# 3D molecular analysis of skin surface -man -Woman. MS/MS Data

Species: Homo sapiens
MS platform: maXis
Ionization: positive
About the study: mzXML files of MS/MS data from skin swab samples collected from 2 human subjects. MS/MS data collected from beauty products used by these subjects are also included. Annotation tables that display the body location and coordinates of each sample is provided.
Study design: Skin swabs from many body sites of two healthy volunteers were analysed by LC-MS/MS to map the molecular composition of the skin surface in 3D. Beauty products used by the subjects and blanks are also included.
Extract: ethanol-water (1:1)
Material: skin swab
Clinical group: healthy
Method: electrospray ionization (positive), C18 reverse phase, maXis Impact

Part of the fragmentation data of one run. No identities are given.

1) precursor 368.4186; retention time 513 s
111.1217 (36), 124.9061 (8), 175.1135 (21), 218.8378 (20), 233.2260 (25), 256.9754 (29), 261.1238 (18), 279.7315 (22), 292.7183 (28), 299.1483 (30), 324.3290 (18), 329.2375 (40), 342.9334 (26), 361.6553 (17), 366.1409 (100), 366.2345 (10), 366.8099 (8)

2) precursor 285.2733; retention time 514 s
111.1133 (85), 125.0953 (77), 131.1096 (80), 145.1232 (64), 159.1370 (46), 164.1472 (56), 167.1391 (56), 201.1781 (77), 215.1930 (80), 247.2433 (100), 262.8732 (39), 265.1434 (46), 283.2277 (61)

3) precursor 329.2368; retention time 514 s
175.9917 (20), 222.1004 (21), 272.8766 (20), 285.2847 (17), 286.2889 (22), 287.2784 (20), 301.1793 (12), 304.2926 (9), 327.2173 (22), 329.2413 (100)

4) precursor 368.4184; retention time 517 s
117.0845 (56), 149.9921 (48), 215.1725 (64), 216.1633 (40), 229.1523 (45), 252.2620 (51), 256.2863 (49), 279.0059 (51), 290.1864 (43), 291.7719 (51), 311.9852 (60), 323.9916 (74), 329.2577 (47), 342.2440 (60), 347.8859 (62), 358.7423 (44), 364.6663 (40), 365.6932 (55), 365.7846 (51), 366.1414 (100), 366.2986 (68), 366.4129 (56)

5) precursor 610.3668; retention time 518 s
189.0277 (20), 226.9494 (22), 294.9357 (21), 326.2960 (19), 452.3994 (24), 464.3133 (21), 472.0694 (19), 529.3936 (31), 530.4009 (28), 531.4139 (25), 552.3595 (20), 565.8709 (20), 576.3862 (100), 576.8817 (55), 577.3890 (35), 577.8946 (22), 606.8752 (22), 607.3890 (45), 607.7869 (24), 607.8849 (33), 608.3854 (33), 608.7560 (53)

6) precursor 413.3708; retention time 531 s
105.0716 (35), 121.1030 (37), 127.0553 (41), 139.1417 (43), 141.0712 (41), 147.1131 (40), 159.1195 (35), 162.1288 (33), 172.1188 (37), 177.1264 (33), 215.1818 (44), 228.1778 (39), 247.2426 (35), 256.2200 (36), 288.2578 (35), 355.2122 (37), 395.3688 (100), 396.3478 (34), 396.3737 (41), 409.9237 (43), 411.2626 (37), 411.3373 (100)

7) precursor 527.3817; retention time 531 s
135.0473 (46), 184.8861 (38), 258.0073 (47), 259.0954 (40), 262.2607 (42), 269.2298 (43), 271.1339 (38), 271.2650 (38), 294.9395 (38), 301.3005 (36), 326.3181 (41), 379.2648 (45), 385.2966 (36), 409.2711 (39), 427.2968 (65), 479.2368 (35), 485.5667 (43), 508.4656 (100), 509.4579 (40), 524.3862 (40), 524.8718 (39), 525.3787 (38)

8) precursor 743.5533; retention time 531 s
145.1245 (100), 226.9828 (71), 252.8858 (83), 311.3044 (64), 334.3123 (89), 336.9157 (68), 375.2521 (70), 405.2785 (83), 411.3797 (87), 429.2760 (73), 450.2859 (70), 456.2097 (76), 472.8965 (71), 487.3489 (79), 527.6180 (79), 540.8992 (83), 569.4094 (84), 607.4396 (65), 702.8608 (67), 726.4469 (71), 741.5893 (73), 741.6317 (75)

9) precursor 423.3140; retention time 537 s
119.0830 (27), 207.1127 (24), 217.0745 (24), 226.9523 (30), 261.9250 (19), 262.0635 (21), 288.9097 (22), 356.0034 (31), 371.7050 (26), 401.2250 (32), 405.3578 (22), 420.4630 (16), 421.2306 (15), 423.3194 (100)

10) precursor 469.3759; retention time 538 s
132.9873 (36), 216.0760 (57), 240.1646 (14), 261.2526 (69), 270.2528 (31), 275.1368 (54), 336.9082 (46), 350.0728 (71), 424.0627 (51), 427.2862 (31), 429.1974 (59), 431.9231 (33), 455.3935 (26), 465.4681 (46), 466.3708 (41), 467.3094 (50), 467.3465 (100), 467.3738 (33), 467.4081 (53)

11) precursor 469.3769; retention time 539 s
200.9598 (79), 214.8696 (98), 227.1508 (74), 230.8011 (86), 264.9364 (89), 294.9500 (100), 306.0767 (89), 313.9228 (65), 329.2190 (54), 362.2579 (67), 362.3527 (63), 410.8473 (63), 425.2937 (89), 430.7745 (89), 448.3329 (54), 451.3549 (70), 453.1415 (65), 466.3107 (84), 466.3731 (68), 466.4182 (84), 466.6847 (53), 467.3607 (58)

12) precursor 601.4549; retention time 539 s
107.0888 (53), 214.1554 (65), 226.9679 (73), 255.1318 (62), 271.1504 (52), 295.3159 (65), 298.8562 (65), 334.1888 (70), 362.9294 (49), 366.1246 (52), 468.3243 (51), 498.9158 (54), 514.3035 (57), 518.8226 (49), 585.3494 (56), 590.6825 (49), 598.3988 (53), 598.4411 (100), 598.8906 (51), 599.4628 (53), 599.5591 (51), 599.7336 (63)

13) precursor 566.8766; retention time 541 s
121.0612 (18), 135.0564 (17), 145.1064 (15), 225.0197 (21), 226.9512 (100), 231.0608 (15), 283.2913 (16), 293.1781 (15), 294.9419 (40), 362.7765 (13), 362.9257 (56), 363.9288 (13), 411.2501 (16), 430.9182 (40), 452.2980 (16), 493.3203 (13), 531.3775 (15), 532.4608 (16), 559.0033 (14), 563.4340 (15), 563.9506 (16), 564.9152 (15)

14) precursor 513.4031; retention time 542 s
163.0776 (40), 165.8496 (40), 210.0243 (71), 226.9476 (100), 283.9210 (43), 308.8992 (39), 310.9069 (46), 321.2532 (44), 325.7422 (48), 358.9761 (33), 362.9390 (38), 377.7730 (73), 450.3058 (41), 472.3760 (34), 480.8228 (33), 483.3662 (50), 494.3943 (44), 503.4545 (44), 508.8997 (36), 510.5398 (33), 510.8322 (61), 511.3836 (46)

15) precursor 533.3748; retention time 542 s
158.9610 (18), 223.0739 (11), 226.9475 (34), 238.2525 (16), 281.2711 (18), 299.2751 (16), 351.2162 (11), 378.2412 (15), 405.2294 (17), 413.2862 (16), 455.3246 (13), 489.4237 (15), 491.2792 (11), 516.4707 (16), 526.4880 (13), 530.3770 (12), 530.8431 (17), 531.3504 (39), 531.3953 (12), 531.5510 (11), 531.8674 (16), 533.3807 (100)

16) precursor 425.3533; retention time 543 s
123.0357 (62), 161.0987 (67), 171.0808 (36), 220.9359 (58), 230.7551 (69), 237.0775 (76), 254.9500 (67), 268.0414 (58), 287.3422 (100), 289.9052 (76), 296.1057 (75), 305.1122 (80), 357.2739 (62), 377.8506 (69), 385.1865 (64), 387.2870 (100), 400.4201 (62), 402.0268 (40), 421.3777 (42), 423.2306 (85), 423.3247 (38), 423.3617 (65)

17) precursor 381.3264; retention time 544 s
91.0550 (83), 148.1502 (75), 148.8973 (40), 157.1320 (96), 207.0268 (100), 226.1345 (64), 226.9403 (62), 247.0857 (60), 281.8858 (72), 282.9796 (45), 306.3198 (79), 307.2680 (64), 315.9459 (77), 324.3896 (58), 336.8127 (30), 353.9972 (66), 379.2137 (68)

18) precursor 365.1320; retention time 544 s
98.9608 (5), 105.0408 (6), 126.0006 (4), 129.0664 (4), 130.8634 (5), 136.0295 (6), 158.9646 (15), 160.8942 (2), 215.8475 (4), 226.9503 (8), 229.8520 (5), 243.0197 (5), 243.1004 (4), 245.8452 (4), 260.1917 (4), 283.7603 (4), 320.8790 (6), 325.2146 (5), 337.0356 (6), 360.8114 (3), 363.1554 (10), 365.1368 (100)

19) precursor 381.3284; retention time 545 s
91.8947 (85), 158.9664 (63), 179.8279 (100), 185.1595 (57), 221.8484 (44), 226.9617 (72), 237.1699 (52), 242.9285 (91), 266.7697 (91), 315.8367 (87), 335.4012 (48), 352.8490 (54), 363.2964 (72), 367.3631 (33), 376.9813 (61), 377.9480 (28), 378.3699 (46), 379.1984 (83), 379.2415 (96), 379.3074 (61)

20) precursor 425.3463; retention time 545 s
163.1441 (89), 187.1037 (70), 198.9627 (87), 221.9137 (57), 227.2077 (60), 257.2564 (83), 275.3219 (51), 280.7079 (36), 313.2775 (49), 316.6898 (66), 345.3151 (64), 357.2745 (58), 376.3439 (81), 396.8562 (100), 406.1604 (9), 406.8306 (72), 410.8590 (66), 420.2026 (74), 421.2028 (45), 423.2763 (74), 423.3377 (77), 423.7596 (70)

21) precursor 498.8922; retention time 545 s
92.8856 (18), 133.9370 (31), 158.9575 (18), 166.9977 (19), 226.9534 (100), 228.9592 (19), 229.0474 (17), 233.1107 (16), 292.1194 (24), 294.9361 (30), 360.3396 (20), 362.9242 (98), 367.3783 (26), 368.3479 (27), 370.2144 (22), 375.3021 (22), 384.1449 (31), 430.9187 (19), 431.2576 (30), 479.4589 (25), 483.3893 (21), 497.1964 (22)

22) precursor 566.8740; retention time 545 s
185.1297 (33), 201.0061 (32), 224.9721 (35), 226.9227 (27), 226.9533 (100), 230.1180 (28), 238.2562 (39), 242.8433 (29), 337.7674 (34), 351.6947 (29), 360.9973 (27), 362.9199 (93), 363.9296 (25), 364.9751 (42), 381.3063 (27), 418.2424 (23), 430.9132 (49), 501.3501 (29), 533.3204 (24), 534.3414 (38), 564.3930 (33), 565.0339 (29)

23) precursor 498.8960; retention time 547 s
93.0833 (17), 155.8450 (26), 158.9574 (40), 163.0373 (21), 165.9653 (17), 166.0576 (27), 205.9888 (17), 207.9560 (23), 226.9531 (100), 228.0484 (19), 252.8730 (21), 294.9445 (20), 296.9459 (20), 320.8580 (33), 354.2823 (27), 358.1741 (23), 361.3263 (24), 362.9251 (34), 464.3353 (19), 479.3586 (23), 495.8347 (36), 496.5751 (19)

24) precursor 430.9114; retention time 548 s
93.9609 (18), 158.9863 (11), 162.9838 (10), 226.9521 (100), 227.9521 (12), 271.2450 (12), 290.2749 (12), 293.1644 (11), 294.9401 (12), 311.2972 (26), 312.2916 (12), 332.2843 (11), 358.6863 (11), 362.9295 (11), 389.1657 (10), 389.2482 (15), 393.3586 (16), 396.3247 (11), 411.3388 (10), 428.3358 (11), 428.3736 (10), 429.3232 (16)

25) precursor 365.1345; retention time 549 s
118.9483 (6), 158.9658 (13), 181.0439 (5), 185.8612 (6), 213.1859 (10), 226.9507 (54), 227.9548 (6), 243.1065 (5), 250.8698 (9), 284.1290 (7), 294.9388 (8), 299.1945 (14), 303.1578 (7), 315.1325 (5), 316.0660 (7), 321.7065 (8), 326.1951 (8), 327.2312 (9), 353.8958 (8), 363.1097 (8), 363.1643 (6), 365.1363 (100)

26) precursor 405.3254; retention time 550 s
226.9452 (74), 227.0721 (48), 270.9791 (82), 291.2247 (46), 337.1027 (100), 339.2716 (48), 340.3943 (59), 358.2072 (54), 378.0283 (56), 391.3394 (66), 402.7850 (31), 403.2845 (56), 403.3204 (85), 403.3524 (44)

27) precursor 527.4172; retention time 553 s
97.0633 (100), 145.0704 (87), 184.8966 (87), 226.9613 (72), 235.1264 (72), 252.8758 (66), 320.8649 (81), 326.0228 (51), 352.2244 (64), 361.3333 (66), 372.9724 (66), 388.8632 (49), 389.8529 (49), 401.2889 (92), 457.2680 (60), 469.1851 (57), 471.2524 (53), 488.8783 (55), 495.7188 (75), 507.4195 (64), 524.4308 (49), 525.3898 (70)

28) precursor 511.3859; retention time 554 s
225.2375 (53), 226.9464 (64), 238.9506 (64), 275.9823 (64), 297.2405 (29), 306.8843 (67), 334.3590 (61), 362.8293 (30), 393.1570 (39), 397.1054 (68), 409.1979 (50), 441.2758 (64), 442.3130 (53), 443.3182 (38), 447.3546 (58), 469.3516 (56), 489.4374 (55), 508.3689 (39), 509.3043 (47), 509.3919 (100), 509.4705 (41), 509.6772 (47)

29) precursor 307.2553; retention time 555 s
161.1392 (21), 211.8399 (9), 247.1296 (50), 262.8698 (43), 280.2043 (26), 305.1297 (33), 305.1671 (100), 305.2155 (34)

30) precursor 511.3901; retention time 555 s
183.9695 (14), 226.9584 (13), 272.2555 (13), 306.8892 (16), 327.2117 (12), 353.0542 (15), 395.4138 (10), 406.2482 (19), 422.2731 (13), 441.2088 (15), 444.3457 (14), 444.8745 (17), 447.2579 (9), 453.7466 (9), 469.3490 (13), 487.8053 (17), 496.3440 (13), 509.2236 (8), 509.3359 (12), 509.4104 (18), 509.5964 (14), 511.3926 (100)

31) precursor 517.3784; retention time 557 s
95.0852 (75), 158.9712 (81), 193.0303 (54), 226.9591 (81), 233.1063 (58), 243.9422 (83), 263.0280 (47), 311.2934 (75), 365.1306 (37), 388.7378 (44), 388.8477 (47), 409.6531 (51), 429.3290 (58), 445.9750 (75), 447.9232 (95), 449.3650 (61), 452.3825 (54), 498.9459 (100), 513.7203 (58), 513.9911 (71), 515.3649 (34), 515.4496 (54)

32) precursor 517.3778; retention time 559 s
79.8809 (22), 107.9677 (28), 190.9783 (37), 224.9329 (28), 226.9534 (40), 233.1181 (100), 234.1294 (31), 234.8335 (20), 249.2240 (18), 263.1214 (25), 305.7766 (36), 311.0475 (24), 311.7534 (25), 338.6819 (28), 361.7836 (24), 381.2979 (26), 385.9016 (28), 405.8309 (19), 476.2993 (46), 514.7582 (25), 515.3298 (25), 515.3658 (46)

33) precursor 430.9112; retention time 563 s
110.0916 (6), 158.9628 (8), 189.9810 (6), 197.8212 (6), 225.9668 (6), 226.8982 (9), 226.9510 (100), 227.9517 (7), 228.9596 (8), 231.0030 (8), 261.1620 (12), 277.1704 (6), 294.9353 (7), 311.2931 (8), 362.9217 (10), 392.8293 (7), 411.3504 (7), 428.3929 (5), 429.2254 (8), 429.3186 (11)

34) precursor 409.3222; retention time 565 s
93.0294 (8), 163.8233 (4), 221.1638 (5), 226.9463 (5), 299.1961 (7), 301.1340 (10), 314.9737 (5), 339.1728 (7), 356.8225 (10), 407.1791 (10), 407.3157 (4), 407.3559 (5), 409.3272 (100)

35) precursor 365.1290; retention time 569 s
140.9053 (31), 146.9847 (19), 154.8300 (24), 158.9646 (100), 159.9637 (26), 165.9418 (21), 176.1075 (36), 176.8902 (35), 226.8801 (43), 226.9504 (86), 228.9534 (34), 264.1844 (24), 285.7213 (35), 299.2027 (24), 301.8456 (37), 306.8282 (25), 322.9140 (26), 347.2437 (25), 360.2932 (24), 361.3934 (21), 363.1360 (26), 363.2422 (24)

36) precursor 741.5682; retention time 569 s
164.9178 (54), 185.1400 (72), 226.9488 (100), 235.0956 (53), 263.0921 (51), 295.1404 (64), 403.7041 (80), 430.9157 (51), 496.3476 (52), 604.8748 (53), 633.2986 (66), 673.1242 (54), 677.0648 (51), 704.4577 (57), 705.9595 (52), 715.1005 (64), 719.4555 (65), 737.4239 (78), 738.5217 (54), 738.9922 (58), 739.4828 (63), 739.8527 (63)

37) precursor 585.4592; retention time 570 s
137.1273 (63), 215.1491 (79), 242.9203 (49), 245.0717 (43), 253.8894 (44), 303.2791 (43), 311.9219 (60), 336.9258 (54), 389.2476 (43), 389.4283 (64), 411.3584 (50), 447.9269 (89), 487.0050 (81), 509.3218 (44), 525.4655 (42), 539.9122 (82), 550.3680 (57), 562.8300 (44), 565.8324 (49), 582.4053 (60), 583.3984 (44), 583.4667 (100)

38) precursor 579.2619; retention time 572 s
86.1232 (18), 95.0815 (18), 142.9356 (16), 158.0969 (17), 164.9224 (100), 210.9250 (24), 213.9167 (18), 265.2508 (18), 277.1912 (19), 357.2184 (19), 374.8746 (18), 461.7703 (14), 488.9147 (17), 512.2834 (27), 524.1130 (15), 576.4222 (15), 576.6325 (19), 577.0484 (18), 577.1345 (18), 577.3849 (17), 577.4376 (15), 579.2686 (32)

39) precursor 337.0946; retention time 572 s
177.0471 (100), 226.2099 (85), 247.1958 (71), 263.0124 (65), 272.0820 (37), 280.0916 (50), 303.3122 (73), 311.7964 (33), 321.3078 (79), 323.7993 (48), 335.1682 (65), 335.2115 (79)

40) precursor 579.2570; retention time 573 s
164.9214 (100), 179.1160 (17), 198.8027 (11), 210.9241 (40), 212.9396 (8), 226.9318 (10), 255.2747 (8), 340.2484 (11), 357.1919 (10), 359.2411 (9), 378.9006 (11), 430.3448 (10), 495.3255 (8), 509.4221 (8), 511.2794 (15), 512.2726 (12), 515.8527 (11), 549.3848 (10), 576.7374 (12), 576.9429 (9), 577.3494 (9), 577.3924 (13)

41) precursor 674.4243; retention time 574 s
200.9469 (21), 277.1778 (18), 309.2815 (19), 388.8836 (19), 420.2354 (24), 566.9377 (19), 604.4070 (18), 605.4938 (19), 632.7499 (21), 637.4622 (22), 640.4423 (35), 640.9476 (73), 641.4376 (26), 641.9850 (19), 648.1049 (28), 649.8461 (19), 654.0947 (29), 671.4527 (20), 671.5081 (100), 672.3676 (20), 672.5003 (58), 672.7833 (35)

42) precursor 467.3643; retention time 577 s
205.1210 (16), 209.0074 (18), 226.9604 (18), 249.1516 (11), 286.9036 (3), 313.2170 (11), 353.0390 (10), 358.3392 (4), 397.2362 (10), 400.3244 (22), 435.2213 (18), 436.4554 (9), 465.0381 (11), 465.1711 (13), 465.2441 (7), 465.3553 (37), 467.3668 (100)

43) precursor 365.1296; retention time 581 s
134.8779 (8), 135.0606 (19), 143.1157 (24), 154.0384 (21), 158.9615 (78), 226.9498 (100), 227.2278 (8), 227.9506 (18), 247.1258 (16), 254.2697 (24), 278.3077 (10), 286.1754 (5), 294.1663 (13), 325.1924 (19), 341.3529 (13), 361.9570 (21), 363.2304 (6)

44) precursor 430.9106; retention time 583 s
90.9755 (10), 158.9626 (14), 159.9718 (13), 226.9537 (100), 227.0608 (6), 227.1958 (12), 227.9568 (5), 228.9512 (10), 229.9612 (14), 294.9449 (9), 294.9704 (17), 311.2869 (6), 311.3115 (13), 319.0106 (14), 321.9144 (4), 350.0917 (8), 362.0003 (5), 362.9282 (26), 365.1198 (5), 428.3858 (12), 429.3310 (28), 429.3751 (8)

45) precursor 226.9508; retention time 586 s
80.0500 (21), 86.8875 (28), 158.9627 (100), 167.0694 (21), 225.1329 (26)
